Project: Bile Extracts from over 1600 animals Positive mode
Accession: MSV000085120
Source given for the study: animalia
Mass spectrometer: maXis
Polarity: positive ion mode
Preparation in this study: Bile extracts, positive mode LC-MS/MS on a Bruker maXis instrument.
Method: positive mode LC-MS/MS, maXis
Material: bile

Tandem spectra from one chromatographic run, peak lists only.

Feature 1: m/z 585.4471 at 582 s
BEGIN PEAKS
107.9659  8.72;
135.0046  9.69;
158.9654  34.74;
175.0343  7.43;
216.9227  11.71;
226.9546  15.34;
242.8462  6.79;
264.8526  6.87;
529.3667  10.18;
585.4498  100.00
END PEAKS

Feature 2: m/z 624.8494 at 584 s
BEGIN PEAKS
158.9649  46.58;
216.9223  55.57;
218.9216  16.83;
226.9524  44.19;
294.9485  9.06;
540.0079  22.75;
541.0173  6.40;
558.0320  7.63;
622.0269  100.00;
623.0237  25.02
END PEAKS

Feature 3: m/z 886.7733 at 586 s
BEGIN PEAKS
135.0029  13.67;
158.9650  14.28;
216.9232  71.58;
218.9199  35.57;
226.9495  100.00;
342.8684  16.05;
352.8935  28.74;
362.9177  16.36;
410.8553  19.43;
420.8800  14.37
END PEAKS

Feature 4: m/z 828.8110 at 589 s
BEGIN PEAKS
158.9655  23.71;
216.9243  44.90;
218.9229  12.12;
226.9515  100.00;
352.8995  19.27;
354.8914  9.97;
362.9193  8.07;
420.8915  14.86;
430.9150  8.89;
559.5180  8.03
END PEAKS

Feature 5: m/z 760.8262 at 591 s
BEGIN PEAKS
158.9642  23.33;
216.9246  71.73;
218.9232  11.07;
226.9513  100.00;
284.9075  9.44;
294.9316  7.06;
352.8974  15.32;
354.8978  7.38;
362.9194  6.95;
420.8824  12.42
END PEAKS

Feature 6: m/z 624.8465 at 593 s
BEGIN PEAKS
158.9646  29.03;
216.9212  68.90;
218.9228  20.56;
226.9513  71.58;
352.8946  6.63;
393.9749  7.84;
477.9939  6.95;
540.0031  16.10;
622.0281  100.00;
623.0255  24.76
END PEAKS

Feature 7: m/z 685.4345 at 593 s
BEGIN PEAKS
685.4341  100.00
END PEAKS

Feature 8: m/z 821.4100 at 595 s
BEGIN PEAKS
158.9653  21.11;
216.9204  47.97;
218.9232  27.15;
226.9508  62.16;
352.9021  15.60;
410.8535  14.65;
420.8846  8.42;
685.2968  10.49;
685.4340  100.00;
686.4406  53.81
END PEAKS

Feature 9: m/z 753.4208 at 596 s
BEGIN PEAKS
158.9630  27.00;
200.9520  9.93;
206.8896  14.48;
216.9224  100.00;
218.9176  52.10;
226.9518  94.53;
344.8513  11.98;
410.8545  10.16;
685.4350  52.64;
686.4373  34.79
END PEAKS

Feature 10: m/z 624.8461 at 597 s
BEGIN PEAKS
158.9638  46.00;
216.9208  45.63;
218.9179  11.18;
226.9517  77.78;
416.9597  7.17;
540.0147  20.68;
541.0227  6.63;
621.9135  7.71;
622.0278  100.00;
623.0236  28.03
END PEAKS

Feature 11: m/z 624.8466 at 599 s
BEGIN PEAKS
158.9639  42.70;
200.9519  6.70;
216.9214  58.74;
218.9194  28.17;
226.9491  76.90;
393.9791  6.66;
540.0057  17.65;
558.0073  9.16;
622.0304  100.00;
623.0352  17.69
END PEAKS

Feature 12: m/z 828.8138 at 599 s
BEGIN PEAKS
158.9603  24.57;
200.9505  8.14;
216.9240  49.95;
218.9178  16.28;
226.9503  100.00;
294.9361  19.30;
352.8927  27.44;
362.9224  19.02;
420.8807  11.11;
422.8757  10.82
END PEAKS

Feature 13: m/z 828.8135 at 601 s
BEGIN PEAKS
158.9654  24.05;
200.9499  10.49;
216.9196  31.57;
218.9204  9.46;
226.8933  8.96;
226.9498  100.00;
294.9360  16.77;
352.9016  21.56;
362.9205  13.60;
420.8845  15.09
END PEAKS

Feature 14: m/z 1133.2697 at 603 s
BEGIN PEAKS
200.9470  10.74;
225.0372  12.30;
226.9490  49.29;
239.1000  12.30;
354.9069  11.72;
355.0687  9.17;
362.9225  9.58;
422.8930  9.25;
430.0882  10.90;
1133.2695  100.00
END PEAKS

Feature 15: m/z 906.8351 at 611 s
BEGIN PEAKS
158.9465  4.21;
158.9649  11.00;
216.9216  6.53;
226.9509  100.00;
227.9562  5.57;
228.9537  5.09;
294.9338  12.66;
362.9255  34.20;
430.9047  28.49;
498.9064  7.49
END PEAKS

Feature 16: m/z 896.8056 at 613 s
BEGIN PEAKS
158.9627  14.72;
216.9204  29.49;
218.9157  9.31;
226.9509  100.00;
294.9402  11.32;
352.8919  32.45;
354.9014  14.77;
420.8844  25.78;
430.9178  12.42;
624.8491  9.22
END PEAKS

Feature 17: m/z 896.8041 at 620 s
BEGIN PEAKS
158.9619  12.95;
216.8961  10.54;
216.9200  23.69;
226.9525  100.00;
352.9000  26.46;
362.9195  17.44;
420.8899  20.00;
422.8788  12.71;
430.9140  20.20;
488.8721  11.92
END PEAKS

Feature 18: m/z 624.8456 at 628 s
BEGIN PEAKS
158.9634  30.86;
216.9211  70.26;
218.9222  20.72;
226.9506  66.70;
294.9496  7.93;
477.9925  19.62;
540.0133  17.96;
622.0276  100.00;
623.0034  16.53;
623.0417  21.15
END PEAKS

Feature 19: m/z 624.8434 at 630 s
BEGIN PEAKS
158.9653  37.60;
216.9205  60.11;
218.9144  17.64;
226.9513  60.94;
351.9615  6.19;
540.0107  25.12;
541.0135  6.82;
558.0204  9.04;
622.0280  100.00;
623.0280  19.43
END PEAKS

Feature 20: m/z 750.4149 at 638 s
BEGIN PEAKS
216.9257  8.81;
226.9501  19.89;
270.9713  5.40;
709.2328  7.81;
709.3768  100.00;
710.3789  45.95;
711.2952  7.14;
711.3773  62.45;
712.3840  13.96;
713.3965  5.50
END PEAKS

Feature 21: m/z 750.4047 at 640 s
BEGIN PEAKS
158.9619  4.47;
226.9515  9.25;
270.9773  3.49;
693.3495  4.75;
709.3813  100.00;
710.2567  3.38;
710.3817  41.31;
711.3770  46.17;
712.3784  16.08
END PEAKS

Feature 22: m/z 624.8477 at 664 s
BEGIN PEAKS
158.9653  19.70;
216.9190  48.12;
218.9245  13.67;
226.9508  36.79;
478.0000  11.65;
540.0169  16.71;
558.0270  9.06;
622.0311  100.00;
622.9869  10.64;
623.0375  14.58
END PEAKS

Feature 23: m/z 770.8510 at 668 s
BEGIN PEAKS
158.9640  20.83;
226.9503  100.00;
294.9318  5.22;
362.9230  12.27
END PEAKS

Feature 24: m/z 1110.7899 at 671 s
BEGIN PEAKS
226.9473  100.00;
362.9177  44.90;
363.9252  10.49;
430.9178  70.31;
498.8440  8.50;
498.8995  26.10;
566.8874  20.12;
634.8827  17.93;
702.8685  9.83;
770.8587  10.16
END PEAKS

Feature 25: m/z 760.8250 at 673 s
BEGIN PEAKS
135.0013  14.99;
158.9662  32.10;
216.9234  49.37;
218.9099  18.40;
226.9085  15.52;
226.9525  100.00;
294.9440  6.59;
352.8868  21.73;
420.8950  8.40;
422.8848  6.81
END PEAKS

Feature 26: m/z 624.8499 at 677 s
BEGIN PEAKS
158.9593  18.05;
200.9501  7.69;
216.9195  21.39;
226.9500  49.44;
393.9583  7.86;
477.9883  11.13;
540.0127  18.71;
558.0124  8.40;
622.0341  100.00;
623.0365  20.79
END PEAKS

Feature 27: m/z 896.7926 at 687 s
BEGIN PEAKS
158.9515  16.22;
200.9576  8.76;
216.9242  20.52;
218.9157  8.92;
226.9514  100.00;
294.9405  11.30;
362.9214  12.15;
420.8907  14.22;
422.8745  12.76;
430.9010  13.68
END PEAKS

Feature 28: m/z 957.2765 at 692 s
BEGIN PEAKS
135.0041  9.41;
158.9619  17.26;
200.9491  8.42;
216.9265  11.40;
226.9525  100.00;
227.9540  12.63;
270.9506  9.66;
311.0125  10.49;
362.9203  13.95;
498.9105  7.60
END PEAKS

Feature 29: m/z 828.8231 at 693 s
BEGIN PEAKS
158.9650  27.03;
216.9274  26.51;
218.9096  8.81;
226.9502  100.00;
227.9519  17.11;
294.9414  13.26;
352.9099  15.33;
362.8965  8.37;
362.9235  11.48;
420.8832  14.37
END PEAKS

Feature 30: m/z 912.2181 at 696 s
BEGIN PEAKS
158.9641  28.10;
167.0537  14.87;
225.0386  19.49;
226.0428  11.43;
226.9529  100.00;
239.0910  15.33;
301.0505  14.15;
356.0697  15.41;
362.9193  14.73;
912.2109  89.94
END PEAKS

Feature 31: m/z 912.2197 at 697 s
BEGIN PEAKS
158.9594  13.08;
226.9492  58.72;
239.0925  17.56;
299.0694  11.67;
301.0534  11.72;
355.0756  15.66;
356.0452  10.07;
356.0723  16.70;
362.9300  12.96;
912.2084  100.00
END PEAKS

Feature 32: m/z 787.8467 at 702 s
BEGIN PEAKS
158.9650  33.15;
162.0555  6.64;
176.0656  18.48;
226.9478  100.00;
243.9372  18.96;
244.9792  6.16;
270.9752  15.16;
311.0024  6.51;
312.0349  23.95;
362.9091  9.41
END PEAKS

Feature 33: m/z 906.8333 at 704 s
BEGIN PEAKS
158.9615  12.14;
226.9507  100.00;
227.9544  8.15;
239.0973  8.42;
294.9358  15.91;
355.0729  7.46;
359.0322  7.24;
362.9272  43.65;
429.0911  7.40;
430.9120  33.76
END PEAKS

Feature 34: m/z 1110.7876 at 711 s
BEGIN PEAKS
158.9598  19.71;
226.9503  99.90;
294.9398  21.52;
362.9219  82.08;
430.8613  26.37;
430.9142  100.00;
498.8967  45.21;
566.8779  26.37;
634.8614  15.72;
702.8690  16.27
END PEAKS

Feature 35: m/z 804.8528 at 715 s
BEGIN PEAKS
135.0045  14.97;
158.9665  15.44;
176.0523  7.60;
200.9523  7.92;
226.9216  9.90;
226.9508  100.00;
270.9301  8.71;
298.0271  8.47;
362.9219  10.61;
537.1254  8.07
END PEAKS

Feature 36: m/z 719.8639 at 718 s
BEGIN PEAKS
107.9615  5.11;
135.0015  5.33;
158.9611  26.93;
175.0346  12.61;
176.0659  21.20;
226.9509  100.00;
243.9389  15.17;
312.0005  5.44;
312.0443  12.29;
362.9236  5.22
END PEAKS

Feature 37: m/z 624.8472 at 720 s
BEGIN PEAKS
158.9646  36.94;
216.9212  38.75;
218.9087  11.97;
226.9503  22.74;
477.9893  12.34;
539.9897  20.64;
558.0063  9.12;
622.0333  100.00;
622.8769  9.05;
623.0356  25.59
END PEAKS

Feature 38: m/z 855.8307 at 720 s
BEGIN PEAKS
158.9530  11.61;
176.0684  13.77;
226.9498  100.00;
243.9174  9.67;
243.9430  16.30;
310.9963  11.46;
312.0306  11.98;
362.9194  30.27;
430.9102  11.16;
447.9007  12.87
END PEAKS

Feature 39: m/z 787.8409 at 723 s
BEGIN PEAKS
158.9592  35.23;
176.0646  16.64;
226.9087  20.39;
226.9533  100.00;
243.9401  36.47;
244.9792  10.31;
294.9389  12.19;
311.9319  13.35;
312.0371  14.22;
362.9113  18.36
END PEAKS

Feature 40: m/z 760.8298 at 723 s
BEGIN PEAKS
158.9645  19.42;
200.9514  9.93;
216.9193  40.43;
218.9209  21.23;
226.9501  100.00;
270.9691  12.67;
352.8933  13.71;
354.8908  10.04;
362.9258  10.91;
420.8805  13.44
END PEAKS

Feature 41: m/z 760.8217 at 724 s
BEGIN PEAKS
158.9623  21.03;
184.0845  6.84;
216.9212  33.86;
218.9173  13.45;
226.9496  100.00;
284.9117  7.06;
294.9307  9.48;
352.9053  7.32;
362.9137  6.79;
420.8898  8.42
END PEAKS

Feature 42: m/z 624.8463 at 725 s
BEGIN PEAKS
158.9646  40.50;
200.9500  17.46;
216.9229  56.88;
218.9167  12.37;
226.9506  68.26;
477.9858  11.71;
540.0048  20.45;
621.9090  14.86;
622.0240  100.00;
623.0446  25.00
END PEAKS

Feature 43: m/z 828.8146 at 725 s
BEGIN PEAKS
158.9639  21.24;
200.9565  8.18;
216.9217  48.58;
218.9147  12.31;
226.9503  100.00;
228.9532  6.49;
294.9395  11.04;
352.8924  24.82;
362.9265  9.65;
420.8770  19.26
END PEAKS

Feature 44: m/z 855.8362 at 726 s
BEGIN PEAKS
135.0054  14.32;
158.9601  17.80;
216.9239  23.24;
226.9498  100.00;
227.9539  8.93;
243.9482  13.20;
362.9303  13.59;
379.9125  8.76;
430.9057  7.41;
447.9055  9.04
END PEAKS

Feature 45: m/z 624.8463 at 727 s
BEGIN PEAKS
158.9648  41.41;
200.9498  8.53;
216.9211  46.63;
226.9518  61.72;
477.9862  10.42;
540.0023  16.39;
558.0223  10.63;
621.9405  13.94;
622.0336  100.00;
623.0338  27.05
END PEAKS

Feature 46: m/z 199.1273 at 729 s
BEGIN PEAKS
95.0628  4.55;
148.9814  9.69;
153.0461  6.82;
154.0589  4.73;
169.0423  8.92;
169.0774  20.92;
171.0842  7.19;
181.1149  100.00;
182.1161  20.61;
183.1093  6.05
END PEAKS

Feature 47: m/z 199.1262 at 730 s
BEGIN PEAKS
148.9762  26.39;
150.9730  10.27;
153.0488  10.93;
153.0861  6.88;
166.0684  7.03;
169.0415  9.42;
169.0791  22.40;
181.1149  100.00;
182.1184  16.76;
185.1171  5.14
END PEAKS

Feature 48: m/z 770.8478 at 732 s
BEGIN PEAKS
158.9630  19.46;
226.9500  100.00;
294.9409  7.59;
362.9264  14.87;
430.9069  6.85
END PEAKS

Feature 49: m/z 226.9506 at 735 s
BEGIN PEAKS
162.9922  100.00;
163.9958  7.81;
164.9911  38.89;
172.9873  10.01
END PEAKS

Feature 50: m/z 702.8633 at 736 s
BEGIN PEAKS
158.9634  19.63;
226.9509  100.00;
227.9532  3.66;
294.9319  4.49;
362.9247  11.12;
430.9133  4.35
END PEAKS

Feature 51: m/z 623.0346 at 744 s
BEGIN PEAKS
331.9578  15.85;
393.9701  20.23;
413.9732  15.39;
415.9675  17.66;
455.9780  13.70;
475.9948  27.71;
477.9904  37.63;
540.0073  100.00;
558.0154  27.18;
623.0306  78.46
END PEAKS

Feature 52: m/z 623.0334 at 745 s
BEGIN PEAKS
331.9552  16.31;
393.9727  27.20;
413.9768  12.84;
415.9696  15.91;
455.9862  23.21;
475.9957  19.00;
477.9888  46.10;
540.0067  100.00;
558.0159  33.09;
623.0324  76.31
END PEAKS

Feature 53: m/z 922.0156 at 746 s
BEGIN PEAKS
262.9316  4.71;
301.1367  10.96;
698.5739  4.33;
789.9968  4.64;
922.0118  100.00
END PEAKS

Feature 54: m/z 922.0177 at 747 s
BEGIN PEAKS
241.0692  4.90;
301.1410  16.53;
789.9842  6.33;
922.0067  100.00
END PEAKS

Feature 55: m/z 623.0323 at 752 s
BEGIN PEAKS
331.9515  12.43;
393.9689  24.29;
413.9763  16.32;
415.9768  15.60;
455.9867  22.16;
475.9949  23.24;
477.9911  38.06;
540.0060  100.00;
558.0179  31.27;
623.0302  91.57
END PEAKS

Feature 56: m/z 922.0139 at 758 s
BEGIN PEAKS
284.9164  3.26;
301.0760  2.22;
301.1398  12.21;
621.9825  2.41;
622.0313  4.43;
622.0735  2.22;
669.0284  2.57;
677.9774  2.38;
789.9796  4.79;
922.0024  100.00
END PEAKS

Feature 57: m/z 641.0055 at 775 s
BEGIN PEAKS
340.8411  21.30;
501.1152  21.30;
602.0037  100.00;
603.0453  35.50
END PEAKS

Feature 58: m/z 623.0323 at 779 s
BEGIN PEAKS
393.9698  26.01;
413.9767  15.31;
415.9735  17.78;
455.9881  20.51;
475.9941  24.09;
477.9885  40.76;
540.0060  100.00;
541.0074  14.08;
558.0177  30.23;
623.0323  99.09
END PEAKS

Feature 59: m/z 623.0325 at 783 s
BEGIN PEAKS
331.9536  12.14;
393.9716  21.38;
413.9773  12.53;
415.9721  15.60;
455.9873  17.25;
475.9935  21.49;
477.9907  37.10;
540.0067  100.00;
558.0177  27.60;
623.0326  92.37
END PEAKS

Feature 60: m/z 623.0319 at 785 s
BEGIN PEAKS
393.9698  23.03;
413.9774  12.45;
415.9716  14.26;
455.9887  20.82;
475.9931  23.38;
477.9872  37.80;
540.0056  96.09;
541.0084  11.11;
558.0152  35.81;
623.0318  100.00
END PEAKS

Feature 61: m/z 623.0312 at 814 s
BEGIN PEAKS
331.9529  13.21;
393.9699  23.25;
413.9777  13.86;
415.9730  15.69;
455.9878  21.00;
475.9920  23.27;
477.9897  37.12;
540.0070  100.00;
558.0147  33.73;
623.0310  79.93
END PEAKS

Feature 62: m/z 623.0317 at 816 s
BEGIN PEAKS
331.9530  13.57;
393.9707  23.18;
413.9776  17.79;
415.9727  15.25;
455.9895  21.04;
475.9917  22.68;
477.9882  40.89;
540.0053  100.00;
558.0179  35.99;
623.0319  92.00
END PEAKS
